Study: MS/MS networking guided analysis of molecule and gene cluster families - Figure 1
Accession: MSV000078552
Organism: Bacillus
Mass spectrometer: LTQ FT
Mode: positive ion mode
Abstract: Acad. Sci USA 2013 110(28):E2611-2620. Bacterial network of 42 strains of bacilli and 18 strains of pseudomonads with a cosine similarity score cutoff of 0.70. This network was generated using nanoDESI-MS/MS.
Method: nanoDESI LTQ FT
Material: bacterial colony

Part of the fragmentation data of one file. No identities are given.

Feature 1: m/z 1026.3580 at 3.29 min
picco 726.621 int. 23; picco 802.519 int. 34; picco 804.473 int. 97; picco 846.442 int. 52; picco 865.345 int. 25;
picco 895.664 int. 37; picco 905.875 int. 24; picco 935.542 int. 43; picco 981.692 int. 27; picco 990.589 int. 36;
picco 1004.461 int. 39; picco 1007.358 int. 36; picco 1008.490 int. 100; picco 1009.562 int. 75

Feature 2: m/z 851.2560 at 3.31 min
picco 347.132 int. 14; picco 365.204 int. 6; picco 509.308 int. 41; picco 527.258 int. 56; picco 528.332 int. 6;
picco 629.297 int. 10; picco 671.261 int. 55; picco 672.300 int. 7; picco 689.308 int. 100; picco 690.321 int. 13;
picco 731.275 int. 10; picco 791.284 int. 80; picco 792.401 int. 16; picco 833.350 int. 13

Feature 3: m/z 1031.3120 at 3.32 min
picco 463.302 int. 14; picco 527.266 int. 60; picco 693.488 int. 14; picco 705.635 int. 17; picco 707.503 int. 36;
picco 786.528 int. 47; picco 867.337 int. 15; picco 868.350 int. 45; picco 917.675 int. 26; picco 970.310 int. 100;
picco 971.306 int. 14; picco 986.554 int. 14; picco 1012.577 int. 24; picco 1013.526 int. 13

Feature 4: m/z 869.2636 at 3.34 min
picco 640.367 int. 29; picco 642.356 int. 100; picco 643.359 int. 56; picco 644.406 int. 27; picco 684.378 int. 53;
picco 685.365 int. 54; picco 705.316 int. 41; picco 773.462 int. 73; picco 774.439 int. 57; picco 807.111 int. 57;
picco 847.491 int. 97; picco 848.427 int. 83; picco 849.424 int. 74; picco 850.449 int. 44

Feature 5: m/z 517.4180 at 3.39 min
picco 264.084 int. 28; picco 345.250 int. 88; picco 354.293 int. 33; picco 355.271 int. 18; picco 426.375 int. 48;
picco 435.406 int. 54; picco 472.306 int. 23; picco 473.162 int. 18; picco 486.433 int. 23; picco 498.303 int. 100;
picco 499.241 int. 87; picco 500.229 int. 25; picco 507.130 int. 35; picco 507.938 int. 58

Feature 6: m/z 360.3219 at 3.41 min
picco 163.193 int. 9; picco 180.058 int. 18; picco 181.022 int. 11; picco 213.066 int. 9; picco 245.289 int. 12;
picco 247.256 int. 12; picco 253.133 int. 22; picco 324.375 int. 21; picco 325.110 int. 100; picco 341.321 int. 59;
picco 342.295 int. 54; picco 343.210 int. 19; picco 344.313 int. 8; picco 351.324 int. 18

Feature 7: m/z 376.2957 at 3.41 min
picco 261.218 int. 14; picco 262.198 int. 23; picco 285.229 int. 32; picco 315.313 int. 41; picco 330.257 int. 14;
picco 331.275 int. 23; picco 339.251 int. 24; picco 345.311 int. 16; picco 357.258 int. 100; picco 358.221 int. 62;
picco 359.202 int. 40; picco 366.125 int. 20; picco 367.042 int. 29; picco 367.863 int. 15

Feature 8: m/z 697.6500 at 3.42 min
picco 525.398 int. 44; picco 527.267 int. 69; picco 638.581 int. 53; picco 644.629 int. 36; picco 647.632 int. 57;
picco 648.564 int. 26; picco 653.745 int. 58; picco 677.305 int. 55; picco 678.310 int. 52; picco 679.355 int. 49;
picco 680.346 int. 55; picco 682.479 int. 45; picco 685.856 int. 48; picco 686.638 int. 100

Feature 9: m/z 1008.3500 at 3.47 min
picco 325.098 int. 100; picco 486.306 int. 23; picco 486.964 int. 27; picco 648.445 int. 14; picco 649.150 int. 13;
picco 851.151 int. 16; picco 887.451 int. 14; picco 925.473 int. 11; picco 948.353 int. 11; picco 954.340 int. 12;
picco 988.455 int. 26; picco 989.639 int. 43; picco 990.446 int. 51; picco 992.034 int. 24

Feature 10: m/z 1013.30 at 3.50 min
picco 509.208 int. 34; picco 527.217 int. 28; picco 671.307 int. 44; picco 672.424 int. 17; picco 689.217 int. 66;
picco 690.273 int. 22; picco 833.261 int. 48; picco 834.301 int. 26; picco 851.325 int. 100; picco 852.360 int. 44;
picco 893.332 int. 13; picco 953.334 int. 94; picco 954.347 int. 48; picco 995.283 int. 13

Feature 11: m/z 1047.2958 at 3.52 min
picco 463.326 int. 28; picco 707.408 int. 32; picco 708.495 int. 80; picco 800.484 int. 31; picco 801.528 int. 82;
picco 802.637 int. 47; picco 815.505 int. 25; picco 932.659 int. 32; picco 973.877 int. 34; picco 1017.653 int. 38;
picco 1020.362 int. 33; picco 1028.597 int. 47; picco 1029.209 int. 100; picco 1037.457 int. 31

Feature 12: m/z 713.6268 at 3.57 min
picco 527.257 int. 41; picco 535.323 int. 14; picco 550.266 int. 26; picco 551.284 int. 15; picco 567.276 int. 15;
picco 592.222 int. 29; picco 668.388 int. 18; picco 669.430 int. 23; picco 670.468 int. 18; picco 676.350 int. 18;
picco 694.223 int. 100; picco 695.276 int. 72; picco 696.358 int. 32; picco 703.591 int. 17

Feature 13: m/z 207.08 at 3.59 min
picco 105.068 int. 56; picco 106.080 int. 5; picco 123.159 int. 32; picco 131.149 int. 3; picco 147.099 int. 3;
picco 149.184 int. 3; picco 177.185 int. 3; picco 179.160 int. 2; picco 184.187 int. 6; picco 188.111 int. 35;
picco 189.156 int. 100; picco 190.192 int. 14; picco 198.015 int. 5; picco 198.775 int. 3

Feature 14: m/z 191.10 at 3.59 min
picco 116.150 int. 7; picco 122.992 int. 10; picco 128.122 int. 5; picco 129.118 int. 10; picco 130.101 int. 18;
picco 131.136 int. 5; picco 134.069 int. 4; picco 143.047 int. 10; picco 144.097 int. 44; picco 147.123 int. 11;
picco 149.983 int. 31; picco 172.174 int. 26; picco 173.128 int. 100; picco 174.199 int. 16

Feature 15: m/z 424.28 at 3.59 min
picco 180.112 int. 76; picco 237.200 int. 93; picco 244.164 int. 23; picco 265.154 int. 25; picco 266.258 int. 39;
picco 365.198 int. 88; picco 366.207 int. 19; picco 378.362 int. 21; picco 387.226 int. 20; picco 405.247 int. 100;
picco 406.286 int. 82; picco 407.261 int. 41; picco 414.201 int. 39; picco 415.022 int. 48

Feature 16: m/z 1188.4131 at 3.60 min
picco 851.481 int. 42; picco 945.345 int. 35; picco 948.502 int. 26; picco 975.267 int. 31; picco 1001.690 int. 48;
picco 1013.043 int. 30; picco 1025.311 int. 32; picco 1079.049 int. 53; picco 1127.512 int. 30; picco 1128.483 int. 41;
picco 1151.345 int. 29; picco 1169.371 int. 64; picco 1170.941 int. 100; picco 1186.860 int. 65

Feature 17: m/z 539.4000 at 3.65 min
picco 197.129 int. 16; picco 377.212 int. 16; picco 408.318 int. 18; picco 419.132 int. 17; picco 482.522 int. 16;
picco 494.224 int. 26; picco 495.328 int. 18; picco 502.262 int. 21; picco 503.290 int. 24; picco 520.308 int. 100;
picco 521.322 int. 93; picco 522.375 int. 30; picco 529.053 int. 65; picco 529.960 int. 38

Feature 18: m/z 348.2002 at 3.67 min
picco 180.162 int. 12; picco 185.161 int. 55; picco 232.187 int. 27; picco 259.277 int. 19; picco 287.109 int. 18;
picco 288.323 int. 10; picco 301.240 int. 11; picco 311.195 int. 17; picco 329.168 int. 100; picco 330.275 int. 73;
picco 331.192 int. 19; picco 338.391 int. 13; picco 339.146 int. 13; picco 340.013 int. 12

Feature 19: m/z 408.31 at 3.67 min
picco 180.089 int. 86; picco 221.268 int. 42; picco 228.190 int. 16; picco 249.153 int. 19; picco 250.249 int. 80;
picco 266.275 int. 60; picco 294.231 int. 39; picco 361.336 int. 18; picco 362.373 int. 71; picco 372.282 int. 19;
picco 389.243 int. 69; picco 390.269 int. 100; picco 391.255 int. 33; picco 398.485 int. 35

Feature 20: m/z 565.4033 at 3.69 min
picco 402.319 int. 28; picco 403.434 int. 27; picco 433.396 int. 18; picco 434.289 int. 18; picco 445.085 int. 34;
picco 449.317 int. 20; picco 505.421 int. 22; picco 520.293 int. 30; picco 528.163 int. 22; picco 529.263 int. 25;
picco 546.306 int. 100; picco 547.304 int. 54; picco 548.233 int. 40; picco 555.356 int. 21

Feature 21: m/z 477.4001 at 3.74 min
picco 278.151 int. 14; picco 314.078 int. 12; picco 316.145 int. 12; picco 347.356 int. 11; picco 387.205 int. 92;
picco 405.311 int. 12; picco 416.286 int. 7; picco 432.298 int. 9; picco 433.298 int. 8; picco 440.234 int. 10;
picco 458.264 int. 100; picco 459.238 int. 72; picco 460.343 int. 8; picco 467.483 int. 20

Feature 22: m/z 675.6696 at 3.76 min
picco 333.125 int. 28; picco 338.331 int. 65; picco 467.164 int. 38; picco 527.284 int. 24; picco 528.309 int. 26;
picco 545.319 int. 22; picco 612.211 int. 20; picco 614.345 int. 24; picco 631.402 int. 28; picco 639.543 int. 27;
picco 656.339 int. 90; picco 657.338 int. 100; picco 658.332 int. 73; picco 666.548 int. 20

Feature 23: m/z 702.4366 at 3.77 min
picco 526.988 int. 14; picco 539.270 int. 18; picco 540.263 int. 15; picco 581.399 int. 13; picco 639.446 int. 15;
picco 642.513 int. 15; picco 657.403 int. 18; picco 665.367 int. 18; picco 666.415 int. 16; picco 683.314 int. 100;
picco 684.288 int. 75; picco 685.307 int. 28; picco 691.776 int. 21; picco 692.639 int. 23

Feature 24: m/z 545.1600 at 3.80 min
picco 365.216 int. 85; picco 382.223 int. 20; picco 383.248 int. 16; picco 414.286 int. 18; picco 439.242 int. 27;
picco 485.212 int. 17; picco 498.396 int. 16; picco 501.364 int. 17; picco 526.276 int. 100; picco 527.301 int. 98;
picco 528.268 int. 33; picco 535.128 int. 49; picco 535.922 int. 26; picco 536.662 int. 28

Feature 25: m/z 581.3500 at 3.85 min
picco 418.324 int. 18; picco 420.303 int. 14; picco 433.242 int. 10; picco 467.287 int. 12; picco 499.420 int. 10;
picco 535.564 int. 11; picco 536.399 int. 18; picco 537.363 int. 12; picco 544.311 int. 14; picco 562.324 int. 100;
picco 563.323 int. 41; picco 564.415 int. 14; picco 571.607 int. 26; picco 572.485 int. 14

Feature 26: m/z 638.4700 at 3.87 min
picco 365.324 int. 14; picco 414.265 int. 17; picco 491.234 int. 12; picco 524.355 int. 12; picco 527.252 int. 32;
picco 593.334 int. 13; picco 594.378 int. 11; picco 601.439 int. 15; picco 602.579 int. 15; picco 619.351 int. 73;
picco 620.341 int. 100; picco 621.396 int. 33; picco 628.223 int. 16; picco 629.046 int. 12

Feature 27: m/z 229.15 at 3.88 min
picco 114.121 int. 13; picco 115.147 int. 4; picco 116.098 int. 35; picco 159.074 int. 4; picco 183.232 int. 14;
picco 184.209 int. 13; picco 186.236 int. 3; picco 193.144 int. 15; picco 194.198 int. 5; picco 201.140 int. 4;
picco 211.212 int. 100; picco 212.178 int. 26; picco 213.198 int. 6

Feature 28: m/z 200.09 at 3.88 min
picco 74.065 int. 28; picco 126.142 int. 11; picco 127.084 int. 25; picco 136.076 int. 55; picco 154.126 int. 78;
picco 155.124 int. 6; picco 156.183 int. 6; picco 159.168 int. 13; picco 165.180 int. 19; picco 172.192 int. 5;
picco 181.147 int. 25; picco 182.144 int. 65; picco 183.147 int. 100; picco 190.769 int. 5

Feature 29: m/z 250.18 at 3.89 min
picco 136.078 int. 13; picco 148.135 int. 20; picco 182.183 int. 46; picco 189.088 int. 40; picco 190.058 int. 15;
picco 194.182 int. 14; picco 203.063 int. 17; picco 204.078 int. 35; picco 213.201 int. 12; picco 214.215 int. 11;
picco 221.113 int. 14; picco 231.210 int. 96; picco 232.156 int. 100; picco 241.301 int. 21

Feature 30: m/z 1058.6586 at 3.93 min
picco 391.471 int. 17; picco 463.470 int. 32; picco 594.515 int. 20; picco 707.507 int. 98; picco 708.512 int. 17;
picco 742.578 int. 21; picco 814.520 int. 100; picco 815.654 int. 39; picco 945.621 int. 50; picco 946.726 int. 22;
picco 986.740 int. 22; picco 1030.612 int. 12; picco 1039.412 int. 14; picco 1040.618 int. 43

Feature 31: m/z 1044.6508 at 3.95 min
picco 463.434 int. 50; picco 594.426 int. 34; picco 693.571 int. 27; picco 707.510 int. 85; picco 708.561 int. 21;
picco 728.705 int. 31; picco 800.542 int. 100; picco 801.551 int. 38; picco 814.541 int. 33; picco 931.778 int. 23;
picco 932.672 int. 28; picco 972.971 int. 23; picco 1026.487 int. 60; picco 1027.442 int. 28

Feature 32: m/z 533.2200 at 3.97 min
picco 191.099 int. 25; picco 353.348 int. 24; picco 362.324 int. 100; picco 401.243 int. 20; picco 402.246 int. 27;
picco 443.267 int. 33; picco 488.327 int. 18; picco 497.411 int. 15; picco 511.265 int. 15; picco 514.238 int. 66;
picco 515.322 int. 99; picco 516.248 int. 29; picco 523.039 int. 44; picco 524.099 int. 32

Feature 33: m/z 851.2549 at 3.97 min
picco 509.244 int. 26; picco 510.259 int. 30; picco 527.292 int. 25; picco 528.256 int. 38; picco 529.316 int. 11;
picco 671.249 int. 13; picco 672.269 int. 54; picco 673.260 int. 15; picco 689.300 int. 28; picco 690.362 int. 100;
picco 691.320 int. 24; picco 792.205 int. 100; picco 793.262 int. 27; picco 834.296 int. 22

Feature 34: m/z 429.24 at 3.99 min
picco 266.218 int. 15; picco 296.195 int. 27; picco 339.120 int. 13; picco 368.217 int. 20; picco 369.246 int. 12;
picco 384.290 int. 13; picco 393.214 int. 14; picco 410.218 int. 100; picco 411.270 int. 94; picco 412.272 int. 38;
picco 413.374 int. 11; picco 419.143 int. 33; picco 420.055 int. 42; picco 420.790 int. 14

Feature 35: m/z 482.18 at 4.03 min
picco 140.079 int. 19; picco 302.276 int. 12; picco 319.208 int. 57; picco 320.200 int. 20; picco 368.287 int. 12;
picco 421.196 int. 12; picco 437.352 int. 23; picco 438.281 int. 17; picco 463.238 int. 100; picco 464.275 int. 97;
picco 465.285 int. 28; picco 472.085 int. 41; picco 472.879 int. 23; picco 473.696 int. 27

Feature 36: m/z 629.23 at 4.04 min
picco 466.252 int. 13; picco 467.226 int. 26; picco 497.193 int. 14; picco 498.282 int. 13; picco 509.281 int. 26;
picco 568.380 int. 15; picco 569.261 int. 33; picco 570.263 int. 14; picco 584.347 int. 17; picco 610.353 int. 100;
picco 611.374 int. 57; picco 612.430 int. 17; picco 618.883 int. 19; picco 619.514 int. 31

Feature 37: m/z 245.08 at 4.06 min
picco 86.108 int. 18; picco 112.131 int. 32; picco 129.123 int. 19; picco 181.190 int. 6; picco 185.162 int. 15;
picco 189.182 int. 7; picco 199.129 int. 22; picco 200.213 int. 10; picco 209.080 int. 14; picco 214.164 int. 6;
picco 226.160 int. 70; picco 227.159 int. 100; picco 228.153 int. 22; picco 229.190 int. 55

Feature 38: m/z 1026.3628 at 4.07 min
picco 705.437 int. 19; picco 712.491 int. 22; picco 804.574 int. 14; picco 805.941 int. 14; picco 846.391 int. 21;
picco 867.379 int. 48; picco 875.511 int. 16; picco 913.858 int. 15; picco 935.539 int. 14; picco 969.272 int. 100;
picco 979.070 int. 13; picco 1009.314 int. 28; picco 1010.516 int. 41; picco 1011.369 int. 13

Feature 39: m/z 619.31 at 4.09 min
picco 396.364 int. 20; picco 438.270 int. 34; picco 456.379 int. 12; picco 517.339 int. 12; picco 527.302 int. 51;
picco 559.344 int. 16; picco 574.387 int. 12; picco 582.422 int. 18; picco 583.404 int. 11; picco 600.306 int. 100;
picco 601.303 int. 64; picco 608.805 int. 9; picco 609.627 int. 19; picco 610.664 int. 10

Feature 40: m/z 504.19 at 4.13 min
picco 162.107 int. 22; picco 306.100 int. 9; picco 324.149 int. 20; picco 342.135 int. 41; picco 444.308 int. 5;
picco 459.230 int. 6; picco 460.296 int. 6; picco 467.319 int. 5; picco 468.237 int. 26; picco 485.447 int. 38;
picco 486.279 int. 100; picco 487.278 int. 9; picco 494.164 int. 16; picco 495.154 int. 13

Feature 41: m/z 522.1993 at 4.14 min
picco 162.103 int. 19; picco 163.209 int. 10; picco 180.081 int. 100; picco 181.098 int. 58; picco 272.127 int. 10;
picco 353.283 int. 56; picco 390.222 int. 28; picco 434.373 int. 10; picco 443.183 int. 10; picco 505.375 int. 24;
picco 506.328 int. 27; picco 512.524 int. 21; picco 514.126 int. 17; picco 515.202 int. 14

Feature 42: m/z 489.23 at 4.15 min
picco 272.206 int. 16; picco 300.105 int. 28; picco 357.259 int. 20; picco 398.061 int. 13; picco 399.238 int. 18;
picco 413.191 int. 40; picco 444.264 int. 15; picco 452.241 int. 16; picco 453.289 int. 19; picco 470.306 int. 96;
picco 471.303 int. 100; picco 472.218 int. 21; picco 479.168 int. 34; picco 480.170 int. 48

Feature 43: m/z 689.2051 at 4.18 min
picco 347.187 int. 24; picco 348.145 int. 22; picco 365.215 int. 20; picco 509.216 int. 34; picco 510.266 int. 60;
picco 527.232 int. 56; picco 528.280 int. 100; picco 529.245 int. 30; picco 629.392 int. 26; picco 630.302 int. 79;
picco 631.287 int. 22; picco 671.652 int. 20; picco 672.332 int. 47; picco 673.307 int. 26

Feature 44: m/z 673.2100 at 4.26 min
picco 330.128 int. 21; picco 331.186 int. 35; picco 501.550 int. 14; picco 509.247 int. 21; picco 510.157 int. 32;
picco 511.169 int. 24; picco 527.330 int. 16; picco 629.412 int. 17; picco 654.367 int. 100; picco 655.321 int. 88;
picco 656.233 int. 34; picco 657.159 int. 15; picco 663.058 int. 31; picco 663.976 int. 25

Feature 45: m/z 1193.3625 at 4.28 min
picco 689.367 int. 52; picco 690.220 int. 55; picco 870.383 int. 19; picco 1032.372 int. 20; picco 1033.360 int. 19;
picco 1081.231 int. 18; picco 1117.042 int. 20; picco 1134.346 int. 55; picco 1150.563 int. 30; picco 1160.100 int. 21;
picco 1161.823 int. 29; picco 1172.374 int. 100; picco 1174.522 int. 27; picco 1176.684 int. 64

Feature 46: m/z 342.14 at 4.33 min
picco 144.109 int. 9; picco 162.099 int. 60; picco 180.116 int. 70; picco 222.130 int. 6; picco 282.205 int. 4;
picco 284.257 int. 4; picco 296.167 int. 3; picco 298.198 int. 3; picco 306.189 int. 22; picco 324.262 int. 100;
picco 325.310 int. 10; picco 326.243 int. 5; picco 332.652 int. 7; picco 333.358 int. 5

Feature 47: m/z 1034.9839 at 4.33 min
picco 667.519 int. 26; picco 685.566 int. 46; picco 795.384 int. 21; picco 862.787 int. 25; picco 874.513 int. 25;
picco 916.442 int. 52; picco 918.457 int. 22; picco 923.574 int. 25; picco 946.031 int. 22; picco 991.467 int. 29;
picco 1001.346 int. 26; picco 1017.831 int. 45; picco 1018.810 int. 100; picco 1019.504 int. 72

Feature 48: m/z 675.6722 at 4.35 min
picco 425.381 int. 29; picco 426.523 int. 31; picco 434.171 int. 41; picco 507.172 int. 69; picco 515.414 int. 52;
picco 587.344 int. 34; picco 596.394 int. 44; picco 597.305 int. 32; picco 647.414 int. 34; picco 648.546 int. 28;
picco 658.304 int. 100; picco 659.197 int. 64; picco 660.397 int. 80; picco 667.857 int. 30

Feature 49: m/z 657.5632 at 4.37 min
picco 315.259 int. 13; picco 483.108 int. 19; picco 494.214 int. 15; picco 495.162 int. 19; picco 536.435 int. 16;
picco 541.362 int. 18; picco 542.313 int. 15; picco 566.222 int. 13; picco 612.411 int. 21; picco 620.300 int. 16;
picco 638.312 int. 100; picco 639.334 int. 45; picco 640.270 int. 20; picco 647.571 int. 24

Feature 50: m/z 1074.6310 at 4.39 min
picco 479.428 int. 14; picco 610.349 int. 13; picco 723.410 int. 51; picco 724.415 int. 15; picco 758.524 int. 17;
picco 822.801 int. 13; picco 830.471 int. 100; picco 831.456 int. 44; picco 961.647 int. 32; picco 962.779 int. 25;
picco 1003.652 int. 13; picco 1056.187 int. 36; picco 1056.929 int. 33; picco 1057.778 int. 22

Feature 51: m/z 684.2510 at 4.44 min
picco 343.244 int. 26; picco 353.284 int. 29; picco 434.189 int. 46; picco 515.146 int. 92; picco 515.899 int. 23;
picco 524.407 int. 30; picco 564.084 int. 23; picco 605.160 int. 21; picco 642.470 int. 24; picco 666.416 int. 21;
picco 667.397 int. 100; picco 668.373 int. 87; picco 669.344 int. 40; picco 676.159 int. 40

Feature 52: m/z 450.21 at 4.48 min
picco 180.201 int. 100; picco 223.153 int. 47; picco 271.162 int. 76; picco 318.135 int. 21; picco 330.297 int. 32;
picco 381.060 int. 43; picco 403.009 int. 78; picco 404.032 int. 39; picco 431.290 int. 55; picco 432.301 int. 81;
picco 433.227 int. 27; picco 440.235 int. 24; picco 441.167 int. 35; picco 442.092 int. 23

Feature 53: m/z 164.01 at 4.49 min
picco 84.043 int. 10; picco 86.030 int. 2; picco 127.093 int. 8; picco 128.127 int. 5; picco 144.048 int. 4;
picco 145.055 int. 100; picco 146.048 int. 16

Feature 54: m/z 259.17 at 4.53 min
picco 84.089 int. 11; picco 197.149 int. 10; picco 199.175 int. 19; picco 210.115 int. 11; picco 212.214 int. 17;
picco 213.146 int. 30; picco 214.188 int. 58; picco 222.139 int. 40; picco 223.125 int. 15; picco 231.198 int. 22;
picco 240.138 int. 77; picco 241.199 int. 100; picco 242.196 int. 34; picco 243.174 int. 14

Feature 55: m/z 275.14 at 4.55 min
picco 157.044 int. 9; picco 175.149 int. 21; picco 185.159 int. 9; picco 228.107 int. 9; picco 229.262 int. 11;
picco 230.170 int. 9; picco 238.141 int. 17; picco 239.201 int. 20; picco 256.180 int. 100; picco 257.196 int. 50;
picco 258.149 int. 15; picco 259.316 int. 14; picco 265.234 int. 35; picco 265.917 int. 23

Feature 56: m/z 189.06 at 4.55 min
picco 72.100 int. 3; picco 84.120 int. 9; picco 86.122 int. 3; picco 100.136 int. 3; picco 105.021 int. 3;
picco 112.126 int. 15; picco 126.077 int. 100; picco 129.110 int. 34; picco 130.157 int. 7; picco 145.095 int. 2;
picco 146.073 int. 11; picco 154.147 int. 3; picco 171.191 int. 36; picco 175.072 int. 3

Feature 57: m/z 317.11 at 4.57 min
picco 180.160 int. 23; picco 185.233 int. 6; picco 196.175 int. 7; picco 203.178 int. 6; picco 227.160 int. 7;
picco 253.894 int. 13; picco 271.253 int. 8; picco 272.212 int. 100; picco 280.219 int. 11; picco 281.101 int. 6;
picco 282.177 int. 6; picco 298.209 int. 45; picco 299.204 int. 33; picco 300.277 int. 18

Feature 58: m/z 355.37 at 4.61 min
picco 241.154 int. 25; picco 264.305 int. 100; picco 267.213 int. 23; picco 273.128 int. 71; picco 274.221 int. 47;
picco 283.147 int. 25; picco 294.170 int. 25; picco 308.233 int. 25; picco 309.196 int. 34; picco 310.329 int. 32;
picco 336.238 int. 96; picco 337.230 int. 90; picco 338.235 int. 46; picco 345.992 int. 27

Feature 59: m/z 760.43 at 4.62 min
picco 507.402 int. 29; picco 508.350 int. 31; picco 527.237 int. 26; picco 563.355 int. 27; picco 581.326 int. 22;
picco 588.349 int. 68; picco 589.315 int. 32; picco 669.312 int. 30; picco 715.388 int. 23; picco 716.432 int. 21;
picco 741.397 int. 53; picco 742.315 int. 100; picco 743.347 int. 67; picco 750.588 int. 23

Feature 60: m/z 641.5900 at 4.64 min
picco 467.265 int. 49; picco 479.344 int. 21; picco 525.341 int. 19; picco 526.361 int. 17; picco 527.297 int. 15;
picco 528.283 int. 15; picco 578.480 int. 17; picco 596.319 int. 22; picco 597.361 int. 17; picco 622.290 int. 84;
picco 623.364 int. 100; picco 624.308 int. 33; picco 631.191 int. 16; picco 632.090 int. 22
